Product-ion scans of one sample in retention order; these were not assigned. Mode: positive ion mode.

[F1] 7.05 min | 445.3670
409.3459  100%
269.1898  76%
427.3586  74%
109.1014  61%
107.0858  55%
123.0805  48%
173.0961  46%
121.1012  43%
135.1167  40%
123.1169  40%

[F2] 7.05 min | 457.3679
201.1636  100%
109.1014  81%
137.1324  76%
421.3464  58%
439.3589  56%
123.1169  53%
379.3356  46%
121.1013  42%
135.1169  38%
107.0858  33%

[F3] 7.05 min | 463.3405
383.3125  100%
445.3246  23%
403.3189  12%
169.0857  7%
422.2943  6%
109.1013  5%

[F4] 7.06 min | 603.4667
339.2202  100%
321.2093  39%
357.2299  9%
109.1015  4%

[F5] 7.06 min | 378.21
355.1926  100%
337.1819  69%
335.1663  69%
353.1766  12%
333.1508  9%
257.0832  4%

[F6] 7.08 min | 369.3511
147.1166  100%
369.3512  97%
161.1323  87%
135.1167  62%
109.1014  51%
175.1479  37%
149.1323  31%
123.1169  25%
215.1791  24%
133.1010  22%

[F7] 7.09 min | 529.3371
251.0547  100%
223.0599  32%
269.0654  31%
151.0753  23%
195.0652  16%
251.1271  13%
227.0915  12%
409.3299  9%
294.2148  8%
197.0812  7%

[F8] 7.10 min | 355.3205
109.1015  100%
121.1013  70%
111.1171  67%
133.1009  58%
123.1169  58%
161.1324  52%
135.1164  47%
147.1165  47%
107.0857  37%
308.8991  32%

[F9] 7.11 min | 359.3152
109.1014  100%
341.3045  100%
123.1169  46%
111.1170  38%
285.2783  22%
137.1323  19%
267.2683  8%
103.0756  7%
125.1325  5%
151.1485  5%

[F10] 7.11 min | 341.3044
341.3047  100%
109.1014  26%
123.1171  15%
285.2784  12%
111.1171  10%
103.0758  6%
137.1321  4%
121.1011  3%
267.2679  3%
135.1170  3%

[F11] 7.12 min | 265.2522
265.2522  100%
247.2416  64%
121.1013  55%
135.1168  52%
109.1014  42%
149.1324  39%
111.1170  27%
123.1168  25%
107.0857  24%
163.1478  23%

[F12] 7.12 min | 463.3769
427.3572  100%
109.1014  85%
147.1167  81%
121.1013  80%
107.0858  76%
343.3352  74%
191.1065  73%
149.1324  70%
135.1168  70%
445.3687  69%

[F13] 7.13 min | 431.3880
413.3774  100%
395.3671  47%
159.1167  32%
213.1635  13%
109.1014  12%
173.1323  12%
135.1169  12%
255.2100  11%
133.1012  11%
201.1636  11%

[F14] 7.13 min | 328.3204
111.1171  100%
135.1167  83%
310.3100  67%
121.1012  67%
149.1324  64%
109.1015  61%
111.0809  53%
114.0916  53%
328.3198  45%
100.0761  43%

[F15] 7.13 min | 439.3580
439.3581  100%
109.1014  57%
137.1324  52%
123.1170  40%
121.1013  31%
421.3465  31%
119.0856  26%
191.1790  23%
173.1321  22%
135.1167  21%

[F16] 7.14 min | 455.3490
137.1324  100%
187.1479  77%
191.1792  44%
109.1014  40%
395.3301  40%
123.1169  36%
215.1427  31%
377.3201  30%
437.3407  29%
161.1322  26%

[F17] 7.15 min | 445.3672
109.1015  100%
427.3566  92%
107.0857  72%
121.1012  71%
343.3351  67%
147.1168  63%
149.1325  61%
191.1064  58%
341.3201  56%
123.1170  56%

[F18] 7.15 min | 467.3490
187.1479  100%
175.1480  75%
201.1635  71%
269.2259  57%
467.3492  45%
109.1014  44%
151.1116  37%
189.1636  30%
407.3311  23%
173.1323  22%

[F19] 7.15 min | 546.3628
251.0548  100%
269.0651  41%
133.0858  28%
223.0599  17%
195.0647  11%
151.0754  9%
239.1491  9%
227.0916  8%
279.1223  6%
177.1119  5%

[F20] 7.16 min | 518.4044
227.1275  100%
313.2732  50%
189.1119  49%
483.3673  48%
125.0962  39%
245.1380  36%
171.1014  18%
109.1015  7%
107.0856  6%
239.2368  6%

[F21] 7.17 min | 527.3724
187.1479  100%
175.1479  70%
151.1116  68%
201.1635  64%
269.2258  60%
109.1014  40%
123.1169  29%
189.1635  26%
407.3301  20%
215.1793  18%

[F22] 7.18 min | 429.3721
411.3621  100%
393.3512  94%
429.3741  87%
109.1015  42%
159.1167  38%
145.1011  31%
253.1946  31%
157.1010  30%
147.1167  28%
135.1169  26%

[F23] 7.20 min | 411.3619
411.3614  100%
393.3510  83%
159.1166  40%
157.1010  36%
145.1013  31%
109.1014  27%
121.1014  27%
161.1323  25%
147.1168  25%
135.1169  23%

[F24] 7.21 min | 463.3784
133.0858  100%
427.3579  53%
177.0909  46%
445.3676  37%
109.1014  36%
381.3505  31%
121.1014  30%
107.0857  29%
179.0698  27%
135.1169  16%

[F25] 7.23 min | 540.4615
138.0913  100%
156.1019  67%
522.4513  50%
174.1125  31%
540.4681  31%
126.0913  22%
139.0752  15%
121.0650  13%
110.0966  12%
120.0811  7%

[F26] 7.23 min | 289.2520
289.2525  100%
271.2417  67%
163.1480  54%
123.1168  29%
109.1013  27%
149.1321  24%
121.1015  13%
161.1321  13%
135.1167  12%
107.0859  10%

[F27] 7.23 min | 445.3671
427.3567  100%
445.3674  64%
409.3452  57%
269.1897  39%
287.2000  37%
109.1015  35%
391.3351  32%
145.1010  28%
381.3518  26%
147.1169  26%

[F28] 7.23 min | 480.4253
133.0859  100%
177.1120  15%
239.1485  14%
151.0963  10%
195.1221  6%
111.1171  5%

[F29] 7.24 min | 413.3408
275.2729  100%
135.1167  81%
163.1479  43%
177.1636  30%
121.1012  28%
149.1324  24%
109.1014  19%
107.0858  17%
395.3693  12%
123.1168  11%

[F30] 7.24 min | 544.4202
227.1275  100%
189.1118  46%
509.3836  42%
339.2892  42%
245.1379  37%
125.0961  33%
171.1011  13%
121.1012  7%
265.2531  7%
353.3048  7%

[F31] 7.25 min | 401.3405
383.3304  100%
365.3200  64%
401.3401  48%
109.1014  27%
157.1012  26%
177.1280  24%
135.1167  21%
159.1165  17%
107.0860  17%
147.1166  15%

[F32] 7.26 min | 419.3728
133.0859  100%
195.1226  19%
151.0963  16%
107.0705  13%
177.1118  11%
111.1172  5%

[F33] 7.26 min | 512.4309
138.0913  100%
156.1018  76%
494.4196  56%
512.4313  44%
174.1124  32%
126.0914  26%
203.1792  20%
311.2941  18%
139.0753  18%
175.1481  15%

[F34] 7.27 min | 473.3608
205.1950  100%
427.3569  93%
109.1014  69%
121.1011  40%
217.1948  37%
149.1327  30%
311.2943  29%
231.2111  22%
135.1168  21%
167.1068  18%

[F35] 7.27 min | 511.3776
203.1792  100%
175.1480  78%
187.1479  57%
201.1636  57%
189.1636  49%
147.1167  38%
133.1011  38%
161.1323  34%
119.0856  34%
109.1014  31%

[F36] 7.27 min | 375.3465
151.0963  100%
133.0858  88%
107.0705  22%

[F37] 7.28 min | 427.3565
109.1014  100%
205.1948  92%
427.3568  67%
121.1013  51%
149.1324  46%
135.1167  38%
123.1168  33%
107.0858  29%
231.2103  25%
217.1947  24%

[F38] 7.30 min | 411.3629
411.3619  100%
393.3523  91%
159.1166  63%
173.1322  51%
109.1014  49%
161.1322  45%
121.1011  41%
147.1168  38%
107.0857  35%
123.1169  33%

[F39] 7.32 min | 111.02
106.0150  100%
102.9568  99%

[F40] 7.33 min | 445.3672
381.3510  100%
427.3561  43%
399.3610  42%
409.3456  38%
159.1167  31%
147.1167  30%
109.1014  28%
145.1010  26%
123.1169  24%
161.1324  22%

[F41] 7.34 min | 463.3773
381.3511  100%
427.3565  35%
399.3621  34%
409.3459  29%
241.1947  21%
159.1168  19%
147.1168  19%
109.1015  16%
123.1168  16%
161.1323  15%

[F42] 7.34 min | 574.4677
154.0860  100%
172.0965  77%
538.4460  66%
137.0595  38%
190.1070  36%
556.4567  32%
142.0861  30%
136.0757  24%
155.0700  20%
520.4338  11%

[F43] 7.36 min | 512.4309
138.0912  100%
156.1017  67%
494.4192  50%
512.4347  33%
174.1123  30%
126.0913  25%
139.0753  15%
154.0861  13%
121.0647  11%
110.0966  9%

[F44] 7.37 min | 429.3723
393.3509  100%
411.3621  91%
429.3740  40%
109.1014  39%
159.1167  35%
157.1009  32%
147.1165  31%
253.1947  30%
145.1010  29%
135.1168  28%

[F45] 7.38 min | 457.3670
439.3563  100%
411.3616  43%
243.2103  38%
137.1323  29%
301.2156  26%
175.1479  16%
303.2313  14%
421.3461  12%
221.1531  12%
123.1169  12%

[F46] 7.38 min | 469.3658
137.1324  100%
469.3710  57%
109.1015  51%
123.1169  43%
409.3448  35%
173.1321  29%
133.0861  25%
121.1013  25%
201.1635  24%
351.3024  23%

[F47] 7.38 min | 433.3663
107.0858  100%
415.3561  83%
397.3475  73%
379.3353  67%
369.3500  50%
109.1014  39%
135.1169  36%
121.1015  32%
133.1010  28%
120.0810  27%

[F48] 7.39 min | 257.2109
257.2104  100%
109.1014  41%
201.1846  25%
183.1741  21%
103.0757  14%
123.1168  11%
117.0912  4%
165.1637  4%

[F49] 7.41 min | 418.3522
257.2106  100%
201.1482  83%
127.1118  33%
383.3156  28%
109.1013  20%
183.1741  16%
201.1849  9%
145.1224  8%

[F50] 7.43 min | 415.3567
397.3457  100%
415.3563  95%
379.3363  39%
177.1270  29%
109.1013  25%
121.1013  20%
159.1165  18%
107.0857  17%
173.1326  15%
123.1169  15%

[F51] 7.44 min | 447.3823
411.3622  100%
429.3729  61%
393.3513  51%
109.1015  33%
175.1116  24%
159.1165  23%
107.0858  22%
253.1944  21%
123.1172  19%
147.1168  19%

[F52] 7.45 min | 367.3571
135.1167  100%
149.1324  93%
121.1013  92%
107.0858  71%
109.1014  64%
163.1478  61%
177.1633  49%
111.1170  47%
123.1170  46%
139.1116  46%

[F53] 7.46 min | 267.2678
109.1014  100%
123.1171  34%
111.1169  21%
137.1321  5%
209.1169  4%
111.0804  4%

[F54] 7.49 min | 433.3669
415.3565  100%
121.0648  41%
397.3456  38%
355.3365  23%
161.0961  22%
135.1168  21%
339.3051  21%
357.3141  20%
379.3358  19%
107.0858  19%

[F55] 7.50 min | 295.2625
245.2259  100%
263.2363  63%
109.1013  61%
149.1323  52%
133.1012  51%
161.1322  49%
135.1166  47%
121.1013  47%
147.1167  45%
119.0857  44%

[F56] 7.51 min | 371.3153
111.0443  100%
101.0600  78%
129.0546  61%
285.0091  37%
147.0648  13%
109.1014  6%

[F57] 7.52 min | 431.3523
413.3398  100%
109.1014  43%
273.1843  36%
275.2740  36%
177.0907  34%
123.1169  26%
145.1012  24%
149.1325  22%
259.1687  21%
157.1008  20%

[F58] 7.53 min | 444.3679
125.0598  100%
143.0702  64%
109.1014  13%
123.1169  9%
267.2677  8%
115.0755  8%
111.1170  7%
137.1324  5%
113.0598  4%

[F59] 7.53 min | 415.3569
415.3563  100%
397.3457  27%
379.3352  13%
175.1115  10%
159.1166  6%
109.1014  6%
147.1167  4%
157.1011  4%
123.1168  4%
135.1166  4%

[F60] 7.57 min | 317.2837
317.2833  100%
299.2732  97%
149.1325  60%
217.1950  48%
109.1013  40%
189.1638  38%
121.1014  37%
123.1169  33%
147.1169  33%
161.1323  32%

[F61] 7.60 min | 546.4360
227.1274  100%
341.3044  51%
189.1119  50%
511.3983  43%
245.1379  36%
125.0961  36%
171.1013  16%
109.1014  5%
107.0856  5%

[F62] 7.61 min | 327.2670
327.2675  100%
121.1013  96%
109.1014  87%
175.1480  63%
133.1012  62%
107.0857  62%
205.1584  41%
123.1168  38%
309.2576  35%
241.1946  34%

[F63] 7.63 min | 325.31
149.1323  100%
135.1167  90%
139.1116  84%
163.1479  76%
121.1012  74%
153.1272  71%
125.0960  66%
107.0858  61%
109.1014  51%
111.0806  50%

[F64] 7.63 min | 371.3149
129.0546  100%
111.0443  84%
101.0600  54%
147.0650  27%

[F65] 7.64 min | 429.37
429.3719  100%
411.3617  92%
393.3509  55%
177.1272  22%
159.1165  22%
109.1014  22%
253.1945  20%
271.2053  17%
147.1167  15%
133.1012  14%

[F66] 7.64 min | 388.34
129.0546  100%
111.0443  59%
147.0650  50%
101.0600  34%

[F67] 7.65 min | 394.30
394.3006  100%
150.0265  36%
151.0280  35%
149.0233  27%
152.0311  14%
282.1746  8%
157.1011  4%
281.1731  4%
158.1044  4%
169.0382  2%

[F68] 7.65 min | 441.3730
423.3623  100%
109.1014  63%
405.3506  51%
135.1167  50%
441.3718  48%
231.2103  41%
121.1012  40%
107.0857  35%
123.1169  32%
201.1632  29%

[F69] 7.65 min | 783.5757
393.2966  100%
413.2653  48%
301.1405  11%

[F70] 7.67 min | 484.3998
193.1221  100%
175.1115  85%
133.1011  66%
101.0600  50%
113.0599  48%
211.1324  46%
147.1167  29%
151.1116  24%
129.0546  22%
157.1008  18%

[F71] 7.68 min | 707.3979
651.3347  100%
577.2617  63%
505.2710  27%
521.1993  22%
605.3289  20%
595.2727  19%
475.1940  16%
633.3237  14%
519.3634  12%
607.3440  10%

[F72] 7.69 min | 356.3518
111.1171  100%
135.1168  93%
109.1013  75%
338.3409  72%
149.1325  69%
121.1013  67%
114.0915  60%
100.0759  55%
111.0808  55%
356.3519  53%

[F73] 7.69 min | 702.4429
295.0080  100%
249.0025  62%
223.0235  50%
267.0132  45%
313.0184  37%
221.0074  14%
323.0745  11%
251.0179  8%
227.1283  8%
177.0181  7%

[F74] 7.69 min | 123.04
105.0338  100%

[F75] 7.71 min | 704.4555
297.0236  100%
315.0341  27%
225.0391  21%
251.0183  8%
184.0732  8%
269.0290  8%
179.0334  5%

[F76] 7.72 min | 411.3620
393.3511  100%
411.3631  91%
157.1011  33%
159.1168  23%
211.1478  20%
253.1949  20%
109.1014  18%
199.1481  14%
175.1117  13%
185.1325  13%

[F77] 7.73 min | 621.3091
223.0515  100%
453.1218  65%
509.1847  58%
279.1140  51%
271.2053  25%
397.0588  20%
215.1426  16%
241.0615  14%
433.1506  13%
621.3121  12%

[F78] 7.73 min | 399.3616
381.3515  100%
109.1014  88%
159.1167  62%
125.0961  46%
135.1167  42%
147.1168  37%
145.1011  36%
161.1322  35%
107.0857  35%
149.1321  34%

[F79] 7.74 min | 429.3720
429.3720  100%
411.3614  39%
393.3508  18%
175.1115  15%
109.1014  8%
159.1167  8%
157.1009  6%
253.1945  6%
147.1166  6%
135.1166  6%

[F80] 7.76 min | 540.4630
138.0912  100%
156.1018  82%
522.4507  61%
540.4617  43%
174.1123  31%
126.0914  24%
139.0752  18%
121.0650  11%
110.0965  10%
120.0809  8%

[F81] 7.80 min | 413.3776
395.3672  100%
159.1167  68%
109.1015  40%
213.1634  38%
133.1013  35%
147.1167  33%
255.2100  30%
173.1322  30%
105.0699  30%
161.1324  28%

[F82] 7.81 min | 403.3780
151.0963  100%
133.0858  86%
107.0705  27%
111.1170  12%
129.0183  10%

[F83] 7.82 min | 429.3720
429.3721  100%
411.3611  23%
393.3515  15%
175.1113  9%
159.1168  6%
107.0856  4%
109.1013  4%
111.1169  4%
123.1171  4%
157.1010  4%

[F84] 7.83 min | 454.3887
436.3778  100%
406.3677  15%
196.1331  12%
155.1065  11%
418.3689  9%
154.1222  7%

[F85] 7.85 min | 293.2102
151.1116  100%
293.2109  16%
177.1271  11%
163.1113  10%
275.2003  9%
223.1326  8%
149.0960  6%
159.1166  5%
165.1271  4%
107.0857  4%

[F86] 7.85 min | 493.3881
209.1171  100%
149.0960  26%
191.1066  24%
163.1116  17%
109.1014  16%
125.0596  14%
121.1015  12%
493.3916  11%
101.0602  8%
131.0854  7%

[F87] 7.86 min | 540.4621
138.0913  100%
156.1018  72%
522.4509  56%
540.4630  37%
174.1123  29%
126.0914  21%
139.0752  17%
121.0649  10%
110.0967  10%
120.0811  8%

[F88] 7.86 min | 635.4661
211.0938  100%
635.4611  81%
617.4530  13%
207.0987  6%

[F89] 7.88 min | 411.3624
411.3624  100%
393.3515  50%
157.1011  35%
159.1167  28%
109.1013  28%
175.1115  25%
145.1012  25%
147.1166  21%
173.1325  19%
123.1168  18%

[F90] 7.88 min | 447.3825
393.3509  100%
411.3611  38%
159.1166  36%
157.1012  27%
253.1947  20%
173.1326  19%
147.1166  17%
109.1015  16%
145.1011  16%
171.1166  15%

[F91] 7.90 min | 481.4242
109.1014  100%
133.1010  62%
147.1166  50%
123.1168  50%
111.1169  48%
161.1320  47%
107.0858  40%
121.1014  37%
119.0857  31%
163.1478  30%

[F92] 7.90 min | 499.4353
109.1014  100%
245.2258  92%
133.1011  81%
161.1322  71%
263.2359  66%
111.1171  64%
147.1165  58%
123.1171  55%
121.1011  52%
141.1275  52%

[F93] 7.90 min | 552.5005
280.2628  100%
262.2525  43%
263.2363  31%
298.2740  18%
109.1015  13%
171.1380  10%
172.1409  9%
278.2187  7%
109.0651  7%
119.0857  7%

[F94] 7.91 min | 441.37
423.3618  100%
203.1791  79%
109.1014  57%
217.1948  48%
205.1584  44%
221.1898  42%
121.1013  39%
135.1168  36%
107.0858  34%
231.2103  30%

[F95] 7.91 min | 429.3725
429.3719  100%
411.3612  87%
393.3508  81%
109.1014  37%
127.0753  35%
159.1167  32%
157.1010  31%
147.1167  30%
107.0858  27%
145.1010  26%

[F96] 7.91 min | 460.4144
109.1014  100%
135.1168  86%
107.0858  85%
121.1014  82%
123.1170  50%
149.1323  44%
119.0857  41%
133.1011  40%
147.1167  40%
161.1322  30%

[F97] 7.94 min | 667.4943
423.3614  100%
283.2625  35%
284.2666  28%
309.2785  26%
310.2814  25%
369.2594  23%
405.3505  9%
109.1018  5%
149.1319  4%

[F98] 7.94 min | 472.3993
125.0598  100%
143.0702  66%
109.1013  15%
111.1170  9%
123.1169  9%
115.0756  7%
137.1323  5%
113.0598  4%

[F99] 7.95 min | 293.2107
151.1115  100%
293.2101  62%
223.1329  49%
163.1115  46%
149.0961  37%
275.2004  37%
149.0234  37%
121.1011  18%
205.1217  16%
145.1009  14%

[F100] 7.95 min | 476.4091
125.0961  100%
143.1066  78%
107.0858  72%
109.1014  19%
121.1014  10%
133.1007  8%
147.1168  8%
123.1168  8%
105.0702  7%
137.1323  7%

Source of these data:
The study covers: Homo sapiens, Felis catus
Instrument: qExactive
Preparation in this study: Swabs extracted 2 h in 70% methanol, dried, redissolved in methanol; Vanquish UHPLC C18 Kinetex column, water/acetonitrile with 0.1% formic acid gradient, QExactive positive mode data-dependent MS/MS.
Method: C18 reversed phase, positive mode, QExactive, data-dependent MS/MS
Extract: 70% methanol swab extract
Title: Fermentation Festival Samples GNPS
